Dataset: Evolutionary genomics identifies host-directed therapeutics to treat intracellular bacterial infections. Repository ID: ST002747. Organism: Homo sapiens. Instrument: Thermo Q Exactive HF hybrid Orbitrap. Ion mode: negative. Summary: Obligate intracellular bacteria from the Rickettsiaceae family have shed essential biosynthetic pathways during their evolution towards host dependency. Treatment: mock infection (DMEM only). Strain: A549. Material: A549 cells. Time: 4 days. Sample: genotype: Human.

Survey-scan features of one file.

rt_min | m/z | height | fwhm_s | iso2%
2.12 | 259.878 | 1.9e5 | 12 | -
2.12 | 162.914 | 1.5e5 | 24 | -
2.13 | 134.895 | 1.1e6 | 26 | -
2.13 | 220.834 | 2.1e5 | 26 | -
2.13 | 241.913 | 1.7e5 | 10 | -
2.14 | 253.843 | 2.5e5 | 15 | -
2.14 | 241.912 | 1.5e5 | 10 | -
2.14 | 228.821 | 1.2e5 | 18 | -
2.14 | 241.968 | 2.6e5 | 8 | -
2.14 | 148.970 | 1.3e5 | 23 | -
2.15 | 241.827 | 2.3e5 | 6 | -
2.15 | 91.005 | 1.9e5 | 9 | -
2.16 | 240.902 | 1.0e6 | 30 | -
2.16 | 226.824 | 9.6e5 | 33 | -
2.16 | 276.868 | 8.0e5 | 12 | -
2.16 | 304.079 | 6.1e5 | 7 | -
2.16 | 103.920 | 3.9e5 | 8 | -
2.16 | 336.879 | 3.5e5 | 27 | -
2.16 | 136.892 | 3.3e5 | 26 | -
2.16 | 311.857 | 1.6e5 | 28 | -
2.16 | 246.927 | 1.3e5 | 31 | -
2.16 | 287.089 | 1.0e5 | 7 | -
2.16 | 241.833 | 2.1e5 | 7 | -
2.18 | 303.887 | 1.5e5 | 10 | -
2.19 | 62.985 | 3.3e5 | 18 | -
2.19 | 278.865 | 2.6e5 | 12 | -
2.20 | 161.914 | 1.1e6 | 29 | -
2.20 | 247.853 | 1.6e5 | 21 | -
2.20 | 149.913 | 1.6e5 | 8 | -
2.20 | 159.887 | 1.5e5 | 15 | -
2.20 | 286.897 | 1.3e5 | 10 | -
2.24 | 162.940 | 4.0e5 | 33 | -
2.24 | 215.886 | 1.1e5 | 4 | -
2.25 | 292.025 | 2.4e5 | 8 | -
2.25 | 149.913 | 1.3e5 | 4 | -
2.25 | 342.077 | 1.2e5 | 9 | -
2.25 | 173.045 | 1.1e5 | 6 | -
2.27 | 131.035 | 4.7e5 | 12 | -
2.27 | 114.020 | 3.1e5 | 17 | -
2.27 | 296.072 | 3.1e5 | 16 | -
